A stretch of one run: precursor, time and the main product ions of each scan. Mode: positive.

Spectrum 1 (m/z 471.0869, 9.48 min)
**++++ (70-100%)** 172.117
**+++ (30-70%)** 116.054 173.079 345.078 468.426 469.276
**++ (10-30%)** 155.150 181.117 286.034 335.299 405.410 452.267 454.420 469.387

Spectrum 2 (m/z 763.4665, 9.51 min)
**++++ (70-100%)** 509.268
**+++ (30-70%)** 495.292 510.282 547.211 623.224 697.269 760.549
**++ (10-30%)** 139.149 185.051 482.151 496.466 511.278 601.446 760.215

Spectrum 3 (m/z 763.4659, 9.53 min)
**++++ (70-100%)** 495.293 509.269
**+++ (30-70%)** 510.269 637.241
**++ (10-30%)** 161.099 197.135 219.101 237.219 291.195 301.212 465.319 697.245 698.273 761.410

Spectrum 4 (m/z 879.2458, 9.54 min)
**++++ (70-100%)** 471.105 473.103
**++ (10-30%)** 172.114 472.108 474.105 522.600 808.568 877.565
**+ (0-10%)** 158.961 192.096 217.109 339.287 475.092 876.607

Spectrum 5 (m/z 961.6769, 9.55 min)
**++++ (70-100%)** 155.104 158.969 242.922 293.099 301.174 326.241 479.297 569.440 682.956 828.727 893.724 935.776 958.787 959.971

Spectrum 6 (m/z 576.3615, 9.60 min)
**++++ (70-100%)** 574.415
**+++ (30-70%)** 226.971 241.207 271.850 442.860 465.143 561.456 562.470 573.404 573.452 573.840 574.464
**++ (10-30%)** 192.112 439.242

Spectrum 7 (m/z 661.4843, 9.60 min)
**++++ (70-100%)** 659.364 659.476
**+++ (30-70%)** 211.035 247.209 252.883 254.877 353.315 401.254 421.347 469.134 537.475 626.387 647.456 659.279

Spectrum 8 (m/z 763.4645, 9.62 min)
**++++ (70-100%)** 495.293 761.460
**+++ (30-70%)** 509.275
**++ (10-30%)** 200.956 237.218 277.215 291.193 351.204 365.154 392.078 441.294 510.275 670.670 761.888

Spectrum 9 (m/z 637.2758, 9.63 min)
**++++ (70-100%)** 545.253 559.273 560.269 619.289
**+++ (30-70%)** 158.962 226.948 362.931 461.212 473.238 532.238 546.261 587.260 620.299 633.477

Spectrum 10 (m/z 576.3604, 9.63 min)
**++++ (70-100%)** 573.443 574.290 574.446
**+++ (30-70%)** 131.074 177.114 354.329 358.763 367.340 540.340 560.470 566.381 572.431 572.873 574.246

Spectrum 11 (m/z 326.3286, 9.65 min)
**++++ (70-100%)** 256.264
**+++ (30-70%)** 285.273
**++ (10-30%)** 95.088 102.968 158.156 161.981 172.169 177.103 219.222 257.195 259.117 286.313 303.668 324.231

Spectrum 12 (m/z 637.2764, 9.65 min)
**++++ (70-100%)** 559.267 587.268
**+++ (30-70%)** 158.962 226.949 297.338 421.245 430.918 473.236 545.253 560.284 566.280 573.252 589.274 635.431

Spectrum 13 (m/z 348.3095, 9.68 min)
**++++ (70-100%)** 142.125 168.084 228.096 234.111 235.947 244.127 245.114 258.125 266.119 280.118 305.262 333.167
**+++ (30-70%)** 220.045 279.083

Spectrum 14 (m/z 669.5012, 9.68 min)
**++++ (70-100%)** 226.958 348.316 667.558
**+++ (30-70%)** 193.112 248.057 283.254 311.299 362.931 372.362 501.386 565.490 576.451 667.401 667.512

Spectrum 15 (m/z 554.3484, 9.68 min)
**++++ (70-100%)** 551.352 552.354
**+++ (30-70%)** 185.134 543.385 543.884 551.399 551.638 551.840 551.884
**++ (10-30%)** 165.094 208.964 272.267 299.294 357.140

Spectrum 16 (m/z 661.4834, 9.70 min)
**++++ (70-100%)** 385.074
**+++ (30-70%)** 174.036 184.887 217.138 233.159 245.092 338.276 511.485 581.527 596.427 597.433 652.291 658.777 659.378

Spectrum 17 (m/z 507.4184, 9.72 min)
**++++ (70-100%)** 491.414 505.348 505.431
**+++ (30-70%)** 105.067 147.088 187.127 199.123 207.181 214.157 232.130 372.173 417.744 438.233 485.810

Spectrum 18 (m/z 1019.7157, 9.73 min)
**++++ (70-100%)** 105.069 236.210 309.253 341.335 415.189 633.404 954.852 955.388 1017.641
**+++ (30-70%)** 457.325 485.332 511.382 517.330 717.552

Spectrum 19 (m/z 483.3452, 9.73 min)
**++++ (70-100%)** 481.263
**+++ (30-70%)** 156.076 170.991 171.064 199.095 231.999 236.237 371.383 387.396 406.324 441.301 442.308 450.429 481.425

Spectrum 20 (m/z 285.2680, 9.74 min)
**++++ (70-100%)** 163.148 173.152 187.169 229.219
**+++ (30-70%)** 95.095 101.079 132.117 139.111 159.137 159.979 205.101 215.199 243.229 247.234

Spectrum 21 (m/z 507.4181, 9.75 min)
**++++ (70-100%)** 277.247 437.234 441.299 505.334
**+++ (30-70%)** 112.041 133.093 151.072 318.270 417.296 462.373 504.313 504.426 505.303 505.424

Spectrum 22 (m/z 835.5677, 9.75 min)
**++++ (70-100%)** 689.541
**++ (10-30%)** 271.036 361.141 430.951 507.330 509.452 539.321 634.371 634.867 690.553 832.531 832.571 833.451 833.670

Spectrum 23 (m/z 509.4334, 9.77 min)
**++++ (70-100%)** 507.437
**+++ (30-70%)** 507.331
**++ (10-30%)** 133.084 373.215 494.449 499.362 506.431 507.803
**+ (0-10%)** 121.041 137.097 166.095 380.357 492.472 507.223

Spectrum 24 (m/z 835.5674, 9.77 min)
**++++ (70-100%)** 689.542
**+++ (30-70%)** 133.064 147.121 689.596 690.544 691.536 833.498
**++ (10-30%)** 173.076 226.952 261.177 302.186 560.904 581.483 640.758

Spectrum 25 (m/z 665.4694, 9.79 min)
**++++ (70-100%)** 549.284 599.426 621.471
**+++ (30-70%)** 451.208 465.224 503.243 566.288 622.473 649.301
**++ (10-30%)** 422.245 521.287 522.295 575.266 621.410

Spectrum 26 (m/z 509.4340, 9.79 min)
**++++ (70-100%)** 507.330
**+++ (30-70%)** 449.433 507.383 507.801
**++ (10-30%)** 109.107 173.084 214.177 254.144 283.325 385.150 475.454 492.447 499.343 500.371

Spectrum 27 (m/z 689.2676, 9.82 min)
**++++ (70-100%)** 549.286
**+++ (30-70%)** 550.290
**++ (10-30%)** 498.196 551.287 571.268 588.273 599.258 616.266
**+ (0-10%)** 420.215 503.238 544.284 572.276 598.253 617.268

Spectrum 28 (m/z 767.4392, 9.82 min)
**++++ (70-100%)** 226.954 489.251 520.303
**+++ (30-70%)** 121.074 185.051 201.040 217.097 275.154 313.274 362.914 519.294 566.877 764.493 765.505

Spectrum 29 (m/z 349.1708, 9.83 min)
**++++ (70-100%)** 98.977 115.040 117.089 249.083 255.096 271.033 275.062 294.719 323.299 347.220 347.254 347.303

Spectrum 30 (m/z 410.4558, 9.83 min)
**++++ (70-100%)** 394.408
**+++ (30-70%)** 172.121 245.058 311.178 353.244 395.403 408.353
**++ (10-30%)** 170.994 186.225 191.186 242.290 336.189 341.979 386.186

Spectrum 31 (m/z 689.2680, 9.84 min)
**++++ (70-100%)** 549.283
**+++ (30-70%)** 550.288
**++ (10-30%)** 521.282 551.287 571.264 572.274 600.267 616.263
**+ (0-10%)** 497.234 503.244 543.272 544.288 599.258 617.268

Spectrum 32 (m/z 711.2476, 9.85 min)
**++++ (70-100%)** 637.239
**+++ (30-70%)** 568.309 571.267 596.280 613.290 615.248 622.276 638.241
**++ (10-30%)** 511.228 525.072 547.241 612.331 621.254 709.518

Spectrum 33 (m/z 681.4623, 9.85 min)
**++++ (70-100%)** 679.420 679.461
**+++ (30-70%)** 254.105 333.996 353.191 457.227 517.343 523.140 523.185 620.414 632.418 645.568 651.441 678.456

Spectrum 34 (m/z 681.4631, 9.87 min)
**++++ (70-100%)** 677.448 678.467
**+++ (30-70%)** 147.049 226.954 262.246 366.257 391.683 402.118 488.423 592.297 613.197 661.516 665.119 678.948

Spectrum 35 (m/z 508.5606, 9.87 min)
**++++ (70-100%)** 256.300 310.282
**+++ (30-70%)** 107.084 121.102 137.057 221.141 227.132 270.308 285.274 342.199 373.221 425.244 437.233 506.445

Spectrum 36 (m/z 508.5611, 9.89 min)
**++++ (70-100%)** 437.230
**+++ (30-70%)** 133.100 226.957 256.267 256.296 270.974 277.990 306.902 370.198 371.151 463.808 467.407 493.485 505.432

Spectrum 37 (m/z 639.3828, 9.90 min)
**++++ (70-100%)** 637.523
**+++ (30-70%)** 135.071 142.098 200.090 200.956 240.972 301.125 362.925 436.942 547.212 569.309 635.454 636.477 637.430

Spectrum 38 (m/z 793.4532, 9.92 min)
**++++ (70-100%)** 517.274
**+++ (30-70%)** 495.313 518.275
**++ (10-30%)** 147.049 233.158 243.210 254.207 333.238 340.292 366.985 472.030 497.454 727.470 791.512

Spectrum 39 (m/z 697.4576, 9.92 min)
**++++ (70-100%)** 226.950 449.220
**+++ (30-70%)** 166.090 262.927 283.287 311.299 424.297 428.938 430.916 492.248 541.311 547.449 694.458 695.439

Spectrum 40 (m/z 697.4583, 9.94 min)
**++++ (70-100%)** 158.965 526.447 566.898 694.973
**+++ (30-70%)** 275.157 288.923 430.914 568.466 576.394 664.443 687.853 693.411 694.450 694.474

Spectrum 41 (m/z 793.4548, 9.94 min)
**++++ (70-100%)** 517.279
**+++ (30-70%)** 226.951 518.281 519.281
**++ (10-30%)** 261.158 266.882 277.211 317.220 471.106 505.284 561.329 587.122 727.465 790.511

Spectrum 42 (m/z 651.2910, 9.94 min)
**++++ (70-100%)** 559.268
**+++ (30-70%)** 560.276 587.269 633.305
**++ (10-30%)** 226.957 473.227 474.236 486.207 504.244 549.292 561.282 605.275 634.310 649.449

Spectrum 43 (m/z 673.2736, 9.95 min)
**++++ (70-100%)** 599.265
**+++ (30-70%)** 147.081 235.053 413.233 415.327 482.207 491.441 509.444 601.279 607.463 627.248 628.253 671.284 671.422

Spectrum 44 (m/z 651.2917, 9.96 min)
**++++ (70-100%)** 559.271
**+++ (30-70%)** 560.272 587.265 633.306
**++ (10-30%)** 226.950 459.218 485.241 486.203 504.249 531.251 549.283 561.285 578.283 634.305

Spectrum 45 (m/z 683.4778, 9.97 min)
**++++ (70-100%)** 681.493
**+++ (30-70%)** 615.369 639.460 681.336 681.406
**++ (10-30%)** 147.083 166.085 415.360 545.157 548.578 601.439 643.482 662.475 668.528

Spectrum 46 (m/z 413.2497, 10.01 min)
**++++ (70-100%)** 410.472 411.478
**+++ (30-70%)** 226.953 301.146 356.152 411.292 411.336
**++ (10-30%)** 145.101 172.115 347.808 352.284 371.159 407.352 411.218

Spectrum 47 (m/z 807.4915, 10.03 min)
**++++ (70-100%)** 413.266 414.270
**+++ (30-70%)** 301.138
**++ (10-30%)** 226.948 415.276 805.576
**+ (0-10%)** 196.174 282.291 394.652 421.389 626.502 672.651 761.480 804.592

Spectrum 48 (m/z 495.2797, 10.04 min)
**++++ (70-100%)** 226.951
**+++ (30-70%)** 493.345
**++ (10-30%)** 95.086 147.081 156.079 190.873 244.130 294.948 329.144 362.921 396.227 438.254 461.348 463.771

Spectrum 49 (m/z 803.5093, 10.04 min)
**++++ (70-100%)** 413.266
**++ (10-30%)** 301.142 414.271
**+ (0-10%)** 171.008 189.013 227.163 302.145 362.921 410.466 414.703 415.192 415.270 495.300 800.686

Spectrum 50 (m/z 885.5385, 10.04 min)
**++++ (70-100%)** 495.299
**+++ (30-70%)** 413.267 496.304
**++ (10-30%)** 414.272 497.302
**+ (0-10%)** 97.103 301.142 410.465 415.267 494.563 496.384 523.328 821.617 882.531

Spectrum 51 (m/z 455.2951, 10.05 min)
**++++ (70-100%)** 413.267
**++ (10-30%)** 301.145 414.270
**+ (0-10%)** 163.119 184.893 252.883 388.846 396.663 415.288 433.273 435.239 452.199 453.304 453.762

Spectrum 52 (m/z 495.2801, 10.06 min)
**++++ (70-100%)** 226.950
**++ (10-30%)** 131.001 257.147 267.073 268.265 294.946 332.343 362.932 381.802 414.268 430.807 480.438 492.290 493.275

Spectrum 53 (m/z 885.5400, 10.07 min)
**++++ (70-100%)** 495.298
**+++ (30-70%)** 413.266
**++ (10-30%)** 494.569 496.300 497.303
**+ (0-10%)** 226.945 301.137 384.221 414.277 495.357 495.561 496.576 523.323 882.566

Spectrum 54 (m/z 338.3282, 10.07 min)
**++++ (70-100%)** 321.317
**+++ (30-70%)** 170.152 304.304
**++ (10-30%)** 97.099 108.085 121.100 135.117 149.127 184.874 199.188 221.144 265.255 302.303 335.171

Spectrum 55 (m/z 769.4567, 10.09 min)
**++++ (70-100%)** 767.525
**+++ (30-70%)** 491.252 497.306 519.296
**++ (10-30%)** 127.045 158.960 226.951 430.909 492.266 518.267 566.885 765.517 765.584 766.513

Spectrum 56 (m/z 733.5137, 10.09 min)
**++++ (70-100%)** 731.484
**+++ (30-70%)** 113.095 158.962 226.953 231.154 342.247 343.257 364.162 398.229 430.935 444.940 634.987 729.464 731.557

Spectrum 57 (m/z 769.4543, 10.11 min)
**++++ (70-100%)** 226.953 767.527
**+++ (30-70%)** 430.913 491.259 511.284 765.503 766.517
**++ (10-30%)** 129.067 294.944 313.272 498.898 512.281 519.297 520.295

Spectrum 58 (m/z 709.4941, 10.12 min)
**++++ (70-100%)** 691.513
**+++ (30-70%)** 133.084 268.216 272.161 319.222 389.147 543.522 545.448 566.919 620.448 647.480 665.490 692.512 706.526

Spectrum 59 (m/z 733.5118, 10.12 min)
**++++ (70-100%)** 729.465
**+++ (30-70%)** 147.087 172.148 177.113 185.888 226.954 259.113 305.171 427.286 430.904 482.306 583.140 647.611 730.483

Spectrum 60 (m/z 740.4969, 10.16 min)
**++++ (70-100%)** 564.496
**++ (10-30%)** 111.127 161.094 226.950 247.178 298.978 327.251 389.274 430.909 469.922 565.500 709.584 736.527 737.490

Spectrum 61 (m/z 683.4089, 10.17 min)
**++++ (70-100%)** 185.891 223.171 312.303 658.527 679.477 680.467 681.331 681.420
**+++ (30-70%)** 204.111 226.946 237.236 254.093 291.098 590.294

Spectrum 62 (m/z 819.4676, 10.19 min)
**++++ (70-100%)** 517.278 815.509
**+++ (30-70%)** 145.106 151.038 401.262 518.270 815.632 816.523
**++ (10-30%)** 185.051 294.220 413.263 543.293 639.852 817.523

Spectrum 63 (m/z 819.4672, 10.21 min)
**++++ (70-100%)** 517.279
**+++ (30-70%)** 518.281 543.293 544.300 815.511 815.618 816.521 816.623
**++ (10-30%)** 226.956 333.237 334.242 413.268 508.569 817.540

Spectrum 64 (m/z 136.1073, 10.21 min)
**++++ (70-100%)** 121.090
**++ (10-30%)** 58.049 77.082 98.092 106.064 107.074 108.075 120.077 121.127 134.094
**+ (0-10%)** 134.115

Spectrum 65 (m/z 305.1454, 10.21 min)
**++++ (70-100%)** 172.096 303.113 303.144
**+++ (30-70%)** 186.124 197.137 221.103 290.186 302.214 303.191

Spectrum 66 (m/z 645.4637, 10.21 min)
**++++ (70-100%)** 391.224 577.332 642.428 643.882
**+++ (30-70%)** 158.964 208.027 351.268 375.217 378.811 438.269 443.348 499.144 539.235 643.348

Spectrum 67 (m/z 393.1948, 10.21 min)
**++++ (70-100%)** 149.028 391.200
**+++ (30-70%)** 131.086 150.030 158.999 167.038 226.953 231.091 242.894 260.889 267.282 329.245 378.276 384.272

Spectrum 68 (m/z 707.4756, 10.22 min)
**++++ (70-100%)** 663.475 689.496 690.498
**+++ (30-70%)** 269.160 339.287 533.458 593.478 639.340 640.407 645.478 691.519 704.433 705.443 705.480

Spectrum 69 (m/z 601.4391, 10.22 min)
**++++ (70-100%)** 599.324 599.434 599.495
**+++ (30-70%)** 207.099 242.110 266.200 344.269 362.930 400.401 405.459 483.690 535.319 598.394 598.895

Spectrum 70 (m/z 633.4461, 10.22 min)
**++++ (70-100%)** 226.953 430.913 569.308 631.450
**+++ (30-70%)** 122.104 158.966 162.146 168.099 303.004 404.322 461.289 498.894 568.432 631.533

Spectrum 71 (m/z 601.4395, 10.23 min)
**++++ (70-100%)** 226.952 599.497
**+++ (30-70%)** 265.205 598.392 598.903 599.332 599.377 599.414 599.841
**++ (10-30%)** 151.112 168.066 258.999 464.278 567.017

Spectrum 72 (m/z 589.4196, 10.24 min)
**++++ (70-100%)** 587.434
**+++ (30-70%)** 184.890 587.550
**++ (10-30%)** 156.080 186.115 187.147 322.896 363.913 388.853 432.881 456.839 486.286 488.456 554.370

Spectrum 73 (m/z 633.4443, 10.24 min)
**++++ (70-100%)** 158.961 362.928
**+++ (30-70%)** 180.165 226.952 302.180 428.310 430.920 498.901 559.269 569.318 584.008 631.393 631.450 631.580

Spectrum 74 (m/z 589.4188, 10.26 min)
**++++ (70-100%)** 587.430
**+++ (30-70%)** 156.074 173.086 364.186 388.859 554.880 570.667 587.798
**++ (10-30%)** 281.301 311.126 335.189 461.422 522.842 587.548

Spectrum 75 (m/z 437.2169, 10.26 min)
**++++ (70-100%)** 175.123 226.968 435.289 435.322
**+++ (30-70%)** 193.165 212.127 215.123 274.119 316.095 319.284 320.861 399.320 434.132 434.291

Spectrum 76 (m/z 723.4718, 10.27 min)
**++++ (70-100%)** 721.518
**+++ (30-70%)** 705.487 708.541
**++ (10-30%)** 200.959 274.258 319.219 462.102 546.490 608.453 656.895 670.363 720.440 720.477 720.757

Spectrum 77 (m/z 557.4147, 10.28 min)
**++++ (70-100%)** 554.370 555.375
**+++ (30-70%)** 200.125 220.929 226.954 239.160 352.900 455.134 554.874 555.313 555.424
**++ (10-30%)** 284.919 288.924 394.811

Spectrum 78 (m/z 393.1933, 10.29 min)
**++++ (70-100%)** 149.024
**+++ (30-70%)** 150.027 157.051 167.044 171.145 209.103 226.949 259.086 350.195 355.793 369.982 390.249 391.197 391.253

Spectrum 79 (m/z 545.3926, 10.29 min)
**++++ (70-100%)** 386.187 481.266 528.452 542.462 543.384
**+++ (30-70%)** 109.106 203.180 219.184 268.263 284.268 419.266 530.556 542.625 543.872

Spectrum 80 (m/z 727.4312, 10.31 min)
**++++ (70-100%)** 309.244 568.493 724.495 725.441 725.522
**+++ (30-70%)** 138.097 145.099 216.918 314.032 319.220 564.513 565.284 592.847 685.443

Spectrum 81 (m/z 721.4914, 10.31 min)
**++++ (70-100%)** 226.951 447.894 549.445
**+++ (30-70%)** 107.970 185.092 251.133 320.252 442.193 498.922 569.448 621.935 705.490 706.496 719.398

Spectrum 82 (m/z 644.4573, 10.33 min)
**++++ (70-100%)** 642.424
**+++ (30-70%)** 226.951 240.148 284.260 292.219 448.299 449.306 454.806 580.468 607.398 626.466 640.590 641.400 642.919

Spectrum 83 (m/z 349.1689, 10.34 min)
**++++ (70-100%)** 133.085 160.133 306.227 311.122 324.998 347.129 347.163 347.329

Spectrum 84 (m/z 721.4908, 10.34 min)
**++++ (70-100%)** 705.482
**+++ (30-70%)** 214.119 319.234 349.923 447.910 607.473 620.909 687.450 690.979 717.372 718.813 719.324 719.460 719.987

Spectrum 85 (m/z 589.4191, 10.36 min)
**++++ (70-100%)** 587.551
**+++ (30-70%)** 156.074 199.094 201.069 215.089 310.311 463.306 525.296 554.876 587.450
**++ (10-30%)** 183.107 184.886 456.319 527.919

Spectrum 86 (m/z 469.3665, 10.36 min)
**++++ (70-100%)** 226.950 427.275 466.813 467.227 467.278
**+++ (30-70%)** 222.232 265.959 268.030 351.209 391.323 417.908 466.307 467.383 467.762

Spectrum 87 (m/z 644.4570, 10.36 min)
**++++ (70-100%)** 371.168 448.305 641.425
**+++ (30-70%)** 95.088 180.064 344.247 390.251 418.304 476.338 507.156 608.356 610.321 611.472 642.930

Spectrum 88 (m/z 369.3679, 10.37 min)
**++++ (70-100%)** 324.325
**+++ (30-70%)** 325.329
**++ (10-30%)** 97.105 128.143 195.128 205.804 283.258 317.208 326.335 329.242 338.090 340.231 367.237 367.357

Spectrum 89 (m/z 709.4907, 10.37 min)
**++++ (70-100%)** 707.502
**++ (10-30%)** 591.459 592.465 593.473 644.483 663.475 664.477 666.470 691.508 692.516 706.503
**+ (0-10%)** 339.292 363.256 645.478

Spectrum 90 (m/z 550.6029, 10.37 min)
**++++ (70-100%)** 509.319 547.419 548.428
**+++ (30-70%)** 199.096 242.278 331.746 336.194 417.236 444.384 482.267 508.333 518.328 518.854 548.612

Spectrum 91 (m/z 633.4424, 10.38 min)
**++++ (70-100%)** 362.928 430.916
**+++ (30-70%)** 133.064 157.053 215.088 226.953 287.687 336.304 381.190 563.460 569.302 615.559 631.295 631.448

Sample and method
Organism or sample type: Cyanobacteria
Instrument: maXis
Study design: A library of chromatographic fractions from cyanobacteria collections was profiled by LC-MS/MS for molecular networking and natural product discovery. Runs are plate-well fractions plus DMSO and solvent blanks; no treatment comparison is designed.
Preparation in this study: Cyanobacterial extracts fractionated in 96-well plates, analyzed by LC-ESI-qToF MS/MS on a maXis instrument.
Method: LC-ESI-qToF MS/MS, maXis
Study: Cyanobacteria
Accession: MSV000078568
